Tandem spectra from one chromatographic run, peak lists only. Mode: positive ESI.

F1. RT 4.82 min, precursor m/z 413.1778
mz=109.0659, int=6 | mz=114.9555, int=5 | mz=119.0950, int=6 | mz=143.0326, int=5 | mz=160.0780, int=9 | mz=195.0421, int=5 | mz=210.0779, int=7 | mz=217.1062, int=10 | mz=241.0265, int=7 | mz=253.1214, int=7 | mz=255.1259, int=8 | mz=301.0047, int=6 | mz=353.0424, int=8 | mz=370.0185, int=5 | mz=371.0486, int=9 | mz=389.0696, int=6 | mz=411.0929, int=14 | mz=413.1779, int=100

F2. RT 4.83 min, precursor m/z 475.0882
mz=95.0867, int=50 | mz=97.0642, int=50 | mz=116.0300, int=41 | mz=123.0432, int=100 | mz=176.0658, int=47 | mz=186.0300, int=43 | mz=224.9960, int=63 | mz=240.9848, int=67 | mz=259.1339, int=45 | mz=266.1881, int=48 | mz=354.0572, int=45 | mz=369.1350, int=74 | mz=387.1462, int=93 | mz=388.2068, int=46 | mz=394.7698, int=46 | mz=405.1594, int=78 | mz=414.7170, int=55 | mz=417.2615, int=43

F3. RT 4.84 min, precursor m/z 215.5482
mz=91.0563, int=18 | mz=97.0650, int=43 | mz=114.9551, int=24 | mz=130.1568, int=20 | mz=132.9641, int=41 | mz=133.9277, int=17 | mz=169.0109, int=21 | mz=178.0149, int=30 | mz=186.0275, int=70 | mz=186.2067, int=22 | mz=187.0202, int=28 | mz=195.0336, int=94 | mz=196.0238, int=30 | mz=204.0420, int=100 | mz=204.1215, int=19 | mz=206.9845, int=21 | mz=213.0287, int=19 | mz=213.0470, int=34

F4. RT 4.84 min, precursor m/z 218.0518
mz=75.0260, int=5 | mz=91.0575, int=12 | mz=114.9516, int=14 | mz=135.1171, int=5 | mz=178.0152, int=7 | mz=182.1087, int=6 | mz=186.0307, int=64 | mz=187.0294, int=30 | mz=188.0172, int=11 | mz=188.9718, int=18 | mz=195.0355, int=83 | mz=196.0254, int=56 | mz=197.0166, int=34 | mz=204.0402, int=100 | mz=205.0368, int=21 | mz=207.0287, int=9 | mz=213.0424, int=20 | mz=216.0515, int=9

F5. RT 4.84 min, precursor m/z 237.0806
mz=180.0042, int=4 | mz=186.0309, int=19 | mz=187.0184, int=12 | mz=188.9711, int=5 | mz=191.0040, int=6 | mz=193.0170, int=9 | mz=195.0347, int=16 | mz=196.0259, int=20 | mz=204.0410, int=100 | mz=205.0350, int=8 | mz=207.0374, int=8 | mz=209.0116, int=7 | mz=210.0151, int=5 | mz=211.0284, int=16 | mz=213.0478, int=8 | mz=216.0489, int=12 | mz=227.0222, int=10 | mz=237.0808, int=8

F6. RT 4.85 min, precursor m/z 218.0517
mz=75.0272, int=24 | mz=91.0600, int=10 | mz=114.9517, int=14 | mz=132.9631, int=16 | mz=178.0152, int=9 | mz=186.0326, int=76 | mz=187.0186, int=26 | mz=188.0149, int=18 | mz=188.9701, int=17 | mz=191.1848, int=9 | mz=191.9482, int=8 | mz=195.0376, int=82 | mz=196.0284, int=77 | mz=197.0163, int=13 | mz=204.0411, int=100 | mz=205.0353, int=24 | mz=206.9820, int=26 | mz=213.0468, int=19

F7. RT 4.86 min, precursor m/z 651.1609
mz=153.0268, int=3 | mz=335.0643, int=6 | mz=337.0775, int=100 | mz=338.0798, int=26 | mz=339.0732, int=20

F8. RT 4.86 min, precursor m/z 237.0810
mz=91.0588, int=9 | mz=114.9521, int=11 | mz=133.0154, int=11 | mz=187.0247, int=13 | mz=188.9735, int=10 | mz=190.9525, int=11 | mz=191.0009, int=12 | mz=193.0198, int=28 | mz=196.0259, int=18 | mz=204.0406, int=100 | mz=205.0411, int=10 | mz=207.0343, int=12 | mz=209.0117, int=14 | mz=211.0292, int=21 | mz=216.0514, int=9 | mz=225.0428, int=25 | mz=227.0265, int=10 | mz=237.0843, int=11

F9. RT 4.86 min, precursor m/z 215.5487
mz=93.0358, int=11 | mz=97.0609, int=15 | mz=102.9733, int=11 | mz=114.9530, int=20 | mz=123.0800, int=22 | mz=130.9832, int=20 | mz=165.0784, int=11 | mz=177.0208, int=14 | mz=181.1168, int=11 | mz=185.1020, int=12 | mz=186.0312, int=57 | mz=187.0215, int=26 | mz=195.0338, int=100 | mz=196.0235, int=56 | mz=197.0109, int=15 | mz=204.0398, int=90 | mz=206.9790, int=30 | mz=209.0158, int=16

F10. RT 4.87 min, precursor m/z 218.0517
mz=75.0277, int=12 | mz=114.9521, int=16 | mz=150.9693, int=7 | mz=160.9981, int=6 | mz=177.0237, int=7 | mz=179.0182, int=7 | mz=181.0927, int=7 | mz=186.0302, int=79 | mz=187.0291, int=24 | mz=188.9693, int=12 | mz=195.0355, int=100 | mz=196.0273, int=57 | mz=197.0271, int=10 | mz=204.0408, int=34 | mz=205.0371, int=9 | mz=206.9836, int=11 | mz=213.0442, int=13 | mz=216.0468, int=16

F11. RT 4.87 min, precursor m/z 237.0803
mz=97.0990, int=6 | mz=122.0690, int=6 | mz=133.0147, int=10 | mz=163.0434, int=8 | mz=186.0069, int=6 | mz=188.0146, int=8 | mz=193.0197, int=9 | mz=195.0350, int=32 | mz=196.0272, int=9 | mz=204.0415, int=100 | mz=205.0348, int=6 | mz=207.2393, int=6 | mz=209.0150, int=11 | mz=211.0270, int=8 | mz=213.0398, int=8 | mz=216.0529, int=15 | mz=227.0213, int=8 | mz=237.0822, int=14

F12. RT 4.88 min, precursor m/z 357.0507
mz=91.0570, int=56 | mz=109.0975, int=17 | mz=120.0431, int=13 | mz=137.0604, int=14 | mz=177.0275, int=22 | mz=265.0173, int=15 | mz=267.0050, int=13 | mz=281.0532, int=17 | mz=285.0184, int=16 | mz=299.0622, int=56 | mz=301.0645, int=17 | mz=323.2287, int=13 | mz=324.9930, int=22 | mz=325.9861, int=16 | mz=341.0182, int=100 | mz=342.0313, int=32 | mz=343.0013, int=41 | mz=343.9964, int=19

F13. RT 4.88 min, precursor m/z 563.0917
mz=97.0676, int=2 | mz=157.1020, int=3 | mz=158.0485, int=3 | mz=179.1085, int=2 | mz=205.2035, int=3 | mz=215.9902, int=2 | mz=223.0272, int=3 | mz=223.0645, int=2 | mz=229.1499, int=2 | mz=290.0319, int=4 | mz=306.1871, int=2 | mz=420.9843, int=2 | mz=491.0769, int=3 | mz=492.0592, int=3 | mz=560.1384, int=3 | mz=561.1385, int=3 | mz=561.2457, int=3 | mz=563.0900, int=100

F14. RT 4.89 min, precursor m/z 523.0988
mz=91.0575, int=35 | mz=149.0453, int=40 | mz=191.0014, int=38 | mz=207.0335, int=100 | mz=223.0668, int=58 | mz=225.0444, int=59 | mz=226.0496, int=34 | mz=267.0040, int=33 | mz=281.0502, int=48 | mz=326.9714, int=34 | mz=359.0194, int=36 | mz=384.9615, int=33 | mz=400.9890, int=59 | mz=415.0424, int=44 | mz=418.9994, int=99 | mz=420.9926, int=63 | mz=489.0519, int=33 | mz=507.5068, int=38

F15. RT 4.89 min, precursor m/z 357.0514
mz=91.0588, int=95 | mz=175.0305, int=19 | mz=178.9664, int=28 | mz=197.1098, int=20 | mz=209.0822, int=24 | mz=214.9871, int=22 | mz=250.9694, int=40 | mz=268.9805, int=35 | mz=297.0840, int=22 | mz=299.0568, int=81 | mz=319.0747, int=20 | mz=324.9845, int=50 | mz=326.9841, int=20 | mz=341.0179, int=84 | mz=343.0011, int=100 | mz=344.0190, int=19 | mz=355.1790, int=35 | mz=355.2084, int=24

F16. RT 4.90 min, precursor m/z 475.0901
mz=116.0841, int=4 | mz=117.0897, int=3 | mz=166.0912, int=4 | mz=173.0646, int=5 | mz=191.0723, int=4 | mz=197.0765, int=5 | mz=211.0981, int=3 | mz=242.1577, int=3 | mz=257.1132, int=4 | mz=282.8640, int=4 | mz=293.1086, int=4 | mz=309.1769, int=5 | mz=318.1839, int=4 | mz=396.0023, int=3 | mz=412.2592, int=5 | mz=473.0412, int=7 | mz=473.1973, int=7 | mz=475.0921, int=100

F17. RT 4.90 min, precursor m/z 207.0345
mz=84.9590, int=7 | mz=99.0683, int=6 | mz=151.0262, int=11 | mz=156.0191, int=6 | mz=160.9572, int=10 | mz=164.9516, int=6 | mz=164.9855, int=15 | mz=167.0265, int=7 | mz=175.9796, int=7 | mz=176.9855, int=6 | mz=186.0331, int=7 | mz=191.0002, int=55 | mz=192.0017, int=22 | mz=193.0106, int=14 | mz=195.0339, int=14 | mz=196.0007, int=8 | mz=196.9813, int=13 | mz=207.0343, int=100

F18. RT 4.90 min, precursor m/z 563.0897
mz=89.0613, int=4 | mz=97.0688, int=8 | mz=123.0405, int=5 | mz=139.0096, int=6 | mz=152.0587, int=5 | mz=155.1085, int=5 | mz=173.0958, int=5 | mz=195.0994, int=5 | mz=241.0806, int=7 | mz=264.9876, int=6 | mz=283.1147, int=4 | mz=284.1284, int=5 | mz=291.1454, int=4 | mz=315.1331, int=5 | mz=389.1822, int=6 | mz=517.1626, int=5 | mz=561.2521, int=5 | mz=563.0896, int=100

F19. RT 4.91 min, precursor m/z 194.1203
mz=107.0854, int=12 | mz=116.0732, int=13 | mz=119.0563, int=11 | mz=122.1027, int=10 | mz=123.0299, int=7 | mz=130.9888, int=11 | mz=134.0153, int=11 | mz=134.9643, int=10 | mz=135.0482, int=27 | mz=135.0815, int=8 | mz=136.0977, int=8 | mz=139.1117, int=10 | mz=152.9727, int=11 | mz=170.9469, int=7 | mz=171.0387, int=9 | mz=175.1180, int=10 | mz=179.1515, int=8 | mz=194.1185, int=100

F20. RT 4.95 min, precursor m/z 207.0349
mz=101.0080, int=7 | mz=119.0003, int=10 | mz=133.0184, int=11 | mz=151.0267, int=14 | mz=152.0220, int=8 | mz=162.9674, int=10 | mz=164.9894, int=10 | mz=169.0338, int=12 | mz=177.0296, int=7 | mz=186.0313, int=14 | mz=189.0209, int=11 | mz=189.0945, int=9 | mz=191.0016, int=100 | mz=192.0013, int=22 | mz=192.9971, int=22 | mz=195.0458, int=8 | mz=196.9735, int=9 | mz=207.0337, int=71

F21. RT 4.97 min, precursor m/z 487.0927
mz=95.0858, int=1 | mz=112.9932, int=1 | mz=123.0403, int=1 | mz=167.1084, int=1 | mz=209.0333, int=1 | mz=211.0614, int=1 | mz=223.0636, int=1 | mz=224.0680, int=1 | mz=225.0626, int=1 | mz=226.0537, int=1 | mz=226.9846, int=1 | mz=228.1418, int=1 | mz=252.0610, int=1 | mz=371.0584, int=1 | mz=432.0816, int=1 | mz=485.1078, int=1 | mz=487.0940, int=100

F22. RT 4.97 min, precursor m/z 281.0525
mz=124.0376, int=16 | mz=176.9811, int=14 | mz=179.0023, int=14 | mz=191.0012, int=42 | mz=205.0220, int=25 | mz=207.0334, int=42 | mz=223.0319, int=33 | mz=225.0440, int=32 | mz=248.9895, int=67 | mz=263.2310, int=13 | mz=264.9648, int=18 | mz=265.0222, int=46 | mz=266.0189, int=39 | mz=266.9998, int=100 | mz=267.9969, int=14 | mz=269.0023, int=17 | mz=279.1553, int=17 | mz=281.0533, int=77

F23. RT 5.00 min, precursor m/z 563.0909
mz=139.0580, int=1 | mz=149.0405, int=1 | mz=182.1276, int=1 | mz=197.0173, int=1 | mz=225.0415, int=2 | mz=228.9742, int=1 | mz=245.1453, int=1 | mz=267.1291, int=2 | mz=273.0921, int=2 | mz=291.0422, int=1 | mz=365.0475, int=1 | mz=382.1953, int=1 | mz=403.1292, int=1 | mz=421.0019, int=1 | mz=432.0502, int=1 | mz=491.0667, int=2 | mz=547.1332, int=1 | mz=563.0919, int=100

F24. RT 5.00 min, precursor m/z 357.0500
mz=91.0598, int=38 | mz=98.0975, int=32 | mz=153.0078, int=36 | mz=189.0284, int=34 | mz=195.1380, int=42 | mz=236.0498, int=42 | mz=248.9928, int=36 | mz=267.0015, int=65 | mz=278.9781, int=41 | mz=281.0601, int=63 | mz=285.0138, int=41 | mz=299.0637, int=100 | mz=319.2681, int=44 | mz=324.9702, int=41 | mz=324.9900, int=42 | mz=341.0190, int=75 | mz=342.9989, int=41 | mz=343.9967, int=34

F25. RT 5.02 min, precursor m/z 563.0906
mz=99.0446, int=6 | mz=100.1142, int=7 | mz=118.9074, int=6 | mz=120.0829, int=4 | mz=123.0430, int=6 | mz=165.0499, int=6 | mz=223.0668, int=5 | mz=282.0188, int=4 | mz=286.1045, int=4 | mz=349.8515, int=5 | mz=353.0465, int=7 | mz=369.1479, int=4 | mz=371.0612, int=5 | mz=401.9729, int=5 | mz=518.2576, int=6 | mz=546.3605, int=4 | mz=560.1326, int=4 | mz=563.0932, int=100

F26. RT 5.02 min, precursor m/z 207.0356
mz=75.0276, int=15 | mz=114.9517, int=18 | mz=115.0016, int=9 | mz=119.0329, int=9 | mz=121.0688, int=9 | mz=125.9924, int=16 | mz=133.0132, int=18 | mz=162.9691, int=13 | mz=164.9840, int=12 | mz=167.0117, int=10 | mz=178.9646, int=20 | mz=189.0239, int=12 | mz=191.0042, int=86 | mz=191.9995, int=26 | mz=192.9985, int=31 | mz=194.0172, int=14 | mz=196.9757, int=15 | mz=207.0334, int=100

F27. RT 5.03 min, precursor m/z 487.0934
mz=147.0614, int=1 | mz=224.0651, int=1 | mz=225.0679, int=1 | mz=236.9902, int=1 | mz=283.0501, int=1 | mz=299.0625, int=2 | mz=301.0630, int=2 | mz=357.0665, int=1 | mz=419.1754, int=1 | mz=431.0892, int=1 | mz=485.1179, int=1 | mz=485.2778, int=1 | mz=487.0932, int=100

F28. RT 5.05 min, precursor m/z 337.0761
mz=109.0666, int=3 | mz=112.0861, int=2 | mz=124.0425, int=2 | mz=165.0617, int=3 | mz=196.0317, int=2 | mz=225.0565, int=2 | mz=232.0012, int=2 | mz=263.2040, int=3 | mz=266.0186, int=3 | mz=268.0018, int=3 | mz=268.0327, int=2 | mz=281.0601, int=2 | mz=283.0437, int=3 | mz=284.0299, int=3 | mz=285.0610, int=2 | mz=299.0685, int=4 | mz=335.2148, int=3 | mz=337.0765, int=100

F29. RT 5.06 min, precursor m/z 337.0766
mz=105.0338, int=2 | mz=105.0702, int=2 | mz=149.0549, int=1 | mz=191.0044, int=2 | mz=195.0348, int=2 | mz=207.0343, int=2 | mz=214.0514, int=2 | mz=223.0660, int=3 | mz=225.0404, int=3 | mz=248.9882, int=2 | mz=281.0569, int=3 | mz=283.0335, int=2 | mz=299.0650, int=13 | mz=300.0598, int=2 | mz=332.0791, int=1 | mz=335.1749, int=3 | mz=335.2310, int=3 | mz=337.0766, int=100

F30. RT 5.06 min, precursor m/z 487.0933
mz=77.0036, int=2 | mz=85.0674, int=2 | mz=149.0966, int=2 | mz=155.1032, int=2 | mz=175.0334, int=3 | mz=177.0911, int=2 | mz=182.1926, int=2 | mz=208.0055, int=3 | mz=225.0544, int=2 | mz=269.9911, int=2 | mz=301.0803, int=2 | mz=365.0402, int=2 | mz=372.2174, int=3 | mz=419.1908, int=3 | mz=453.1355, int=3 | mz=464.7529, int=2 | mz=485.3192, int=2 | mz=487.0926, int=100

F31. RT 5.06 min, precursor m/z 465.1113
mz=191.0022, int=23 | mz=207.0322, int=30 | mz=208.0302, int=9 | mz=209.0135, int=11 | mz=223.0674, int=42 | mz=225.0459, int=75 | mz=226.0477, int=13 | mz=248.9893, int=9 | mz=265.0202, int=13 | mz=266.9998, int=9 | mz=281.0522, int=39 | mz=283.0359, int=9 | mz=297.0831, int=13 | mz=299.0621, int=100 | mz=300.0623, int=16 | mz=301.0609, int=14 | mz=355.0742, int=19 | mz=429.0928, int=21

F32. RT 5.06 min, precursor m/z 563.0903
mz=97.0636, int=20 | mz=113.0584, int=10 | mz=123.0418, int=15 | mz=139.0770, int=11 | mz=143.0851, int=10 | mz=211.0995, int=11 | mz=213.0337, int=10 | mz=237.1198, int=10 | mz=237.1515, int=10 | mz=275.2053, int=10 | mz=281.1090, int=10 | mz=307.1879, int=12 | mz=323.1534, int=12 | mz=338.0769, int=11 | mz=340.0056, int=10 | mz=416.2030, int=12 | mz=483.3907, int=10 | mz=563.0905, int=100

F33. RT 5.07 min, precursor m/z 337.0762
mz=105.0349, int=2 | mz=121.0627, int=2 | mz=123.0821, int=3 | mz=130.9859, int=2 | mz=137.0574, int=2 | mz=185.0820, int=2 | mz=205.0132, int=2 | mz=209.0780, int=3 | mz=223.0669, int=3 | mz=248.9905, int=3 | mz=281.0541, int=5 | mz=282.0566, int=2 | mz=297.0810, int=2 | mz=299.0627, int=11 | mz=300.0637, int=3 | mz=335.1846, int=5 | mz=335.2210, int=4 | mz=337.0764, int=100

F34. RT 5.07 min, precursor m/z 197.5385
mz=75.0259, int=18 | mz=86.0594, int=8 | mz=98.0597, int=11 | mz=114.9521, int=19 | mz=121.0984, int=8 | mz=123.0423, int=9 | mz=130.9840, int=21 | mz=149.0574, int=7 | mz=151.0264, int=9 | mz=154.0784, int=8 | mz=155.0779, int=7 | mz=167.0552, int=17 | mz=168.9802, int=7 | mz=177.0240, int=25 | mz=186.0318, int=64 | mz=187.0257, int=9 | mz=195.0367, int=100 | mz=196.0324, int=12

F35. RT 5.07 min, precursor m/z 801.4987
mz=139.0070, int=3 | mz=181.0916, int=2 | mz=186.0910, int=2 | mz=199.0952, int=2 | mz=213.1077, int=1 | mz=215.0916, int=2 | mz=223.1339, int=2 | mz=233.1940, int=2 | mz=287.1454, int=4 | mz=315.1739, int=2 | mz=375.1949, int=2 | mz=377.2189, int=1 | mz=419.2257, int=2 | mz=551.2989, int=2 | mz=567.3073, int=2 | mz=604.1927, int=1 | mz=729.3997, int=2 | mz=801.4979, int=100

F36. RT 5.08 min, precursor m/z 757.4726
mz=89.0637, int=1 | mz=123.0465, int=2 | mz=139.0092, int=1 | mz=155.0710, int=1 | mz=183.1004, int=1 | mz=186.0307, int=1 | mz=200.0988, int=2 | mz=243.1193, int=1 | mz=303.1435, int=1 | mz=307.0562, int=1 | mz=331.1687, int=1 | mz=347.1725, int=1 | mz=419.2125, int=1 | mz=441.0929, int=1 | mz=507.2775, int=1 | mz=685.3831, int=1 | mz=754.3743, int=1 | mz=757.4723, int=100

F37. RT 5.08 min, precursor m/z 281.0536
mz=156.0624, int=15 | mz=179.0011, int=13 | mz=192.9828, int=15 | mz=194.9940, int=20 | mz=211.1518, int=13 | mz=223.0295, int=24 | mz=229.0008, int=14 | mz=239.0255, int=15 | mz=248.9933, int=53 | mz=249.9906, int=14 | mz=265.0207, int=49 | mz=266.0208, int=13 | mz=266.9998, int=91 | mz=268.0033, int=12 | mz=268.9898, int=26 | mz=279.1262, int=26 | mz=279.1894, int=16 | mz=281.0554, int=100

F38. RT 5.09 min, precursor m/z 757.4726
mz=123.0422, int=4 | mz=139.0449, int=2 | mz=155.0649, int=3 | mz=222.9706, int=3 | mz=237.0431, int=2 | mz=259.0827, int=2 | mz=261.0201, int=2 | mz=271.1563, int=4 | mz=377.1761, int=2 | mz=400.0701, int=2 | mz=435.2248, int=4 | mz=443.2064, int=9 | mz=554.4750, int=2 | mz=648.0890, int=2 | mz=677.2109, int=3 | mz=685.3948, int=3 | mz=755.3705, int=3 | mz=757.4691, int=100

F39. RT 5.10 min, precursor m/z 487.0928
mz=222.9760, int=2 | mz=223.0618, int=1 | mz=225.0430, int=2 | mz=227.0435, int=2 | mz=240.9855, int=2 | mz=258.9962, int=3 | mz=300.0645, int=1 | mz=301.0628, int=1 | mz=359.2083, int=1 | mz=365.1492, int=2 | mz=383.1602, int=1 | mz=401.1741, int=3 | mz=419.1788, int=7 | mz=429.0873, int=1 | mz=437.1849, int=2 | mz=442.1958, int=4 | mz=485.0992, int=1 | mz=487.0935, int=100

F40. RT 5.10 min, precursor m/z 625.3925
mz=109.0028, int=2 | mz=123.0420, int=2 | mz=171.0633, int=3 | mz=206.9813, int=2 | mz=212.9162, int=2 | mz=223.1021, int=3 | mz=226.0535, int=3 | mz=227.9349, int=2 | mz=246.9201, int=3 | mz=331.9578, int=3 | mz=371.9695, int=2 | mz=383.1646, int=2 | mz=413.9953, int=2 | mz=475.9959, int=2 | mz=558.0110, int=2 | mz=622.0283, int=14 | mz=622.4016, int=3 | mz=625.3929, int=100

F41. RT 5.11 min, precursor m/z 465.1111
mz=167.0544, int=10 | mz=191.0020, int=36 | mz=207.0339, int=40 | mz=208.0319, int=9 | mz=209.0134, int=13 | mz=223.0632, int=30 | mz=224.0673, int=15 | mz=225.0439, int=100 | mz=226.0423, int=34 | mz=227.0383, int=13 | mz=265.0237, int=12 | mz=266.9953, int=12 | mz=281.0533, int=40 | mz=299.0627, int=66 | mz=300.0656, int=21 | mz=355.0710, int=44 | mz=356.0711, int=12 | mz=429.0914, int=16

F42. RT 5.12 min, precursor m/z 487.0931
mz=97.0657, int=12 | mz=99.0454, int=14 | mz=119.0873, int=14 | mz=209.0822, int=10 | mz=222.9814, int=24 | mz=258.9952, int=15 | mz=277.0034, int=19 | mz=277.2168, int=11 | mz=365.1423, int=15 | mz=383.1666, int=21 | mz=401.1722, int=20 | mz=419.1791, int=70 | mz=420.1805, int=14 | mz=437.1887, int=16 | mz=442.1991, int=21 | mz=444.1999, int=11 | mz=485.1080, int=16 | mz=487.0945, int=100

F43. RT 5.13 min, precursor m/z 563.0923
mz=95.0866, int=2 | mz=113.0585, int=3 | mz=123.0805, int=1 | mz=151.0651, int=2 | mz=237.1403, int=2 | mz=239.1236, int=2 | mz=265.1787, int=1 | mz=271.1197, int=2 | mz=326.7204, int=1 | mz=344.1339, int=2 | mz=357.0665, int=2 | mz=402.9893, int=2 | mz=475.1519, int=2 | mz=501.2073, int=2 | mz=522.3458, int=2 | mz=561.2601, int=2 | mz=561.3302, int=2 | mz=563.0918, int=100

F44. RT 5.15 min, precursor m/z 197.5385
mz=87.0869, int=18 | mz=89.8618, int=20 | mz=99.0618, int=15 | mz=109.0979, int=12 | mz=114.9524, int=13 | mz=115.9557, int=20 | mz=139.0732, int=11 | mz=144.0447, int=13 | mz=150.9791, int=13 | mz=153.0098, int=15 | mz=157.0114, int=12 | mz=169.0350, int=25 | mz=177.0245, int=19 | mz=181.0659, int=13 | mz=186.0301, int=83 | mz=191.0016, int=16 | mz=195.0345, int=100 | mz=196.0289, int=25

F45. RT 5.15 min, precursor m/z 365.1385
mz=83.0099, int=8 | mz=105.0336, int=10 | mz=112.9788, int=8 | mz=117.0688, int=9 | mz=125.0563, int=8 | mz=146.9734, int=8 | mz=148.0647, int=8 | mz=148.9928, int=9 | mz=186.0258, int=10 | mz=195.0359, int=25 | mz=236.9028, int=9 | mz=285.0073, int=9 | mz=285.1292, int=8 | mz=287.1393, int=8 | mz=345.2155, int=10 | mz=355.0429, int=17 | mz=363.0573, int=8 | mz=365.1378, int=100

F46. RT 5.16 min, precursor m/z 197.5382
mz=75.0258, int=27 | mz=77.0272, int=5 | mz=93.0607, int=4 | mz=97.0650, int=4 | mz=127.0806, int=4 | mz=130.0461, int=4 | mz=148.9925, int=9 | mz=150.0210, int=4 | mz=153.1009, int=6 | mz=177.0255, int=14 | mz=178.0244, int=5 | mz=186.0307, int=100 | mz=187.0278, int=10 | mz=189.9752, int=4 | mz=191.1113, int=5 | mz=192.0247, int=5 | mz=195.0352, int=94 | mz=196.0298, int=41

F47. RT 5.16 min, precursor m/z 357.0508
mz=119.0871, int=18 | mz=123.0458, int=18 | mz=135.0751, int=19 | mz=140.0780, int=19 | mz=146.0641, int=21 | mz=167.0845, int=21 | mz=183.1862, int=26 | mz=185.9914, int=17 | mz=209.0864, int=18 | mz=233.0484, int=21 | mz=281.0546, int=24 | mz=297.0405, int=19 | mz=299.0643, int=100 | mz=300.0594, int=25 | mz=321.2037, int=32 | mz=324.9852, int=22 | mz=327.1765, int=26 | mz=336.1433, int=22

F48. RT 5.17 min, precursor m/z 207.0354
mz=75.0278, int=16 | mz=81.0682, int=14 | mz=132.0059, int=16 | mz=133.0136, int=31 | mz=149.0191, int=18 | mz=150.0229, int=16 | mz=151.0250, int=15 | mz=163.9724, int=14 | mz=175.9754, int=13 | mz=184.0724, int=14 | mz=186.0397, int=22 | mz=188.9843, int=15 | mz=191.0008, int=100 | mz=192.9910, int=18 | mz=194.0654, int=13 | mz=194.1068, int=13 | mz=205.0284, int=15 | mz=207.0354, int=77

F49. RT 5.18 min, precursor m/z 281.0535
mz=111.1149, int=18 | mz=180.9828, int=19 | mz=192.9777, int=26 | mz=203.0014, int=21 | mz=205.0157, int=36 | mz=207.0327, int=38 | mz=209.0143, int=44 | mz=210.9883, int=37 | mz=211.0913, int=18 | mz=212.9913, int=19 | mz=225.0471, int=26 | mz=248.9880, int=72 | mz=265.0219, int=94 | mz=267.0007, int=100 | mz=267.9977, int=30 | mz=268.0240, int=25 | mz=268.9954, int=17 | mz=281.0499, int=83

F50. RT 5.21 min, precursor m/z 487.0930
mz=105.0347, int=1 | mz=113.0590, int=1 | mz=123.0440, int=1 | mz=139.0075, int=1 | mz=164.9852, int=1 | mz=177.0681, int=1 | mz=179.1131, int=1 | mz=207.0339, int=1 | mz=208.0306, int=1 | mz=223.0631, int=1 | mz=225.0574, int=1 | mz=226.0484, int=1 | mz=277.0025, int=1 | mz=285.1457, int=1 | mz=338.6837, int=1 | mz=431.0992, int=1 | mz=485.1129, int=2 | mz=487.0937, int=100

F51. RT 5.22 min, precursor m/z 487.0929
mz=109.0664, int=1 | mz=123.0417, int=1 | mz=139.0092, int=1 | mz=152.0198, int=1 | mz=171.1236, int=1 | mz=179.0390, int=1 | mz=205.0918, int=1 | mz=209.0272, int=1 | mz=223.0650, int=1 | mz=225.0427, int=2 | mz=227.0390, int=2 | mz=229.0858, int=1 | mz=264.0330, int=1 | mz=361.0211, int=1 | mz=432.0953, int=1 | mz=484.2524, int=1 | mz=485.1105, int=1 | mz=487.0938, int=100

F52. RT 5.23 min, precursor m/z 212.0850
mz=83.0875, int=21 | mz=86.0982, int=39 | mz=87.0807, int=35 | mz=91.0546, int=23 | mz=98.0586, int=29 | mz=105.0338, int=100 | mz=106.8752, int=21 | mz=108.0316, int=23 | mz=123.0462, int=34 | mz=126.0811, int=22 | mz=127.0779, int=26 | mz=139.0044, int=23 | mz=147.0383, int=30 | mz=154.0729, int=36 | mz=155.1598, int=36 | mz=183.1492, int=44 | mz=194.9701, int=23 | mz=201.0783, int=37

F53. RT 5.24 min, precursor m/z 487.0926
mz=85.1007, int=4 | mz=120.0828, int=4 | mz=139.0079, int=5 | mz=145.1031, int=7 | mz=148.0508, int=4 | mz=151.0723, int=6 | mz=180.0783, int=4 | mz=237.1606, int=5 | mz=239.1505, int=4 | mz=255.1196, int=4 | mz=281.1493, int=5 | mz=297.1849, int=8 | mz=352.1831, int=4 | mz=371.1920, int=4 | mz=401.1611, int=6 | mz=485.1339, int=5 | mz=485.2756, int=4 | mz=487.0901, int=100

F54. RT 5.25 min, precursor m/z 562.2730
mz=139.0107, int=4 | mz=164.1316, int=5 | mz=283.2640, int=100 | mz=284.2669, int=22 | mz=324.0443, int=4 | mz=482.3147, int=27 | mz=483.3228, int=11 | mz=562.2805, int=10

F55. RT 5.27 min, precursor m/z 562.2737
mz=111.0840, int=3 | mz=123.0409, int=4 | mz=137.0579, int=5 | mz=175.0261, int=5 | mz=200.0551, int=3 | mz=244.0862, int=4 | mz=254.0259, int=3 | mz=265.1035, int=5 | mz=283.2641, int=100 | mz=284.2699, int=22 | mz=293.1731, int=3 | mz=302.3633, int=3 | mz=303.1582, int=4 | mz=337.0794, int=4 | mz=451.4897, int=4 | mz=482.3252, int=27 | mz=483.3204, int=8 | mz=485.3271, int=5

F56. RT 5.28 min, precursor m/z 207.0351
mz=75.0253, int=11 | mz=84.9590, int=25 | mz=91.0563, int=11 | mz=105.0696, int=10 | mz=118.9959, int=10 | mz=130.9553, int=11 | mz=153.0101, int=11 | mz=157.0183, int=14 | mz=174.0715, int=17 | mz=177.9760, int=13 | mz=185.0617, int=11 | mz=188.9772, int=22 | mz=189.0190, int=18 | mz=191.0048, int=71 | mz=195.0415, int=12 | mz=196.0277, int=27 | mz=204.9490, int=12 | mz=207.0343, int=100

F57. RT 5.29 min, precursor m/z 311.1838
mz=91.0554, int=42 | mz=97.0664, int=10 | mz=121.0912, int=10 | mz=123.0440, int=16 | mz=149.0254, int=46 | mz=160.9531, int=11 | mz=181.0874, int=14 | mz=191.0025, int=100 | mz=196.9757, int=12 | mz=206.9956, int=12 | mz=207.0335, int=67 | mz=209.0120, int=47 | mz=223.0668, int=24 | mz=225.0451, int=100 | mz=265.0203, int=10 | mz=266.9963, int=11 | mz=309.1731, int=13 | mz=311.1872, int=57

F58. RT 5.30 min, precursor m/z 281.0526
mz=123.0863, int=24 | mz=123.1161, int=20 | mz=137.0925, int=26 | mz=177.0676, int=25 | mz=177.0970, int=19 | mz=179.0050, int=28 | mz=188.9773, int=26 | mz=191.0025, int=42 | mz=195.0411, int=21 | mz=207.0301, int=28 | mz=225.0426, int=23 | mz=229.0010, int=32 | mz=248.9867, int=49 | mz=265.0204, int=52 | mz=266.9969, int=100 | mz=279.1198, int=34 | mz=279.1596, int=24 | mz=281.0535, int=77

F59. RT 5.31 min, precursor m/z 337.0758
mz=123.0414, int=3 | mz=191.0712, int=3 | mz=196.0264, int=2 | mz=209.0147, int=2 | mz=209.0822, int=6 | mz=225.0447, int=5 | mz=242.0791, int=2 | mz=251.1698, int=3 | mz=279.1568, int=2 | mz=281.0529, int=3 | mz=297.0893, int=3 | mz=299.0616, int=10 | mz=300.0622, int=3 | mz=314.6582, int=2 | mz=335.0505, int=3 | mz=335.1251, int=38 | mz=335.2190, int=4 | mz=337.0776, int=100

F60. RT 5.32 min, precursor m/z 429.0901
mz=91.0595, int=32 | mz=105.0356, int=14 | mz=141.0959, int=10 | mz=147.0659, int=15 | mz=149.0474, int=21 | mz=150.0414, int=12 | mz=151.0420, int=11 | mz=167.0578, int=16 | mz=185.0482, int=11 | mz=211.0760, int=12 | mz=219.1386, int=17 | mz=221.1143, int=11 | mz=225.0427, int=16 | mz=281.0556, int=12 | mz=341.0215, int=16 | mz=359.0288, int=100 | mz=360.0313, int=31 | mz=361.0267, int=25

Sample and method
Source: Eggerthella lenta
Acquired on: maXis
Preparation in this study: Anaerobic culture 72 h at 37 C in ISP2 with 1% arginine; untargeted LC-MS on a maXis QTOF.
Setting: anaerobic, 37 C
Strain: DSM2243DSMZ
Medium: ISP2 with 1% arginine
Time: 72 h
Method: maXis
Title: UCSF E lenta cultures of 30 isolates
Accession: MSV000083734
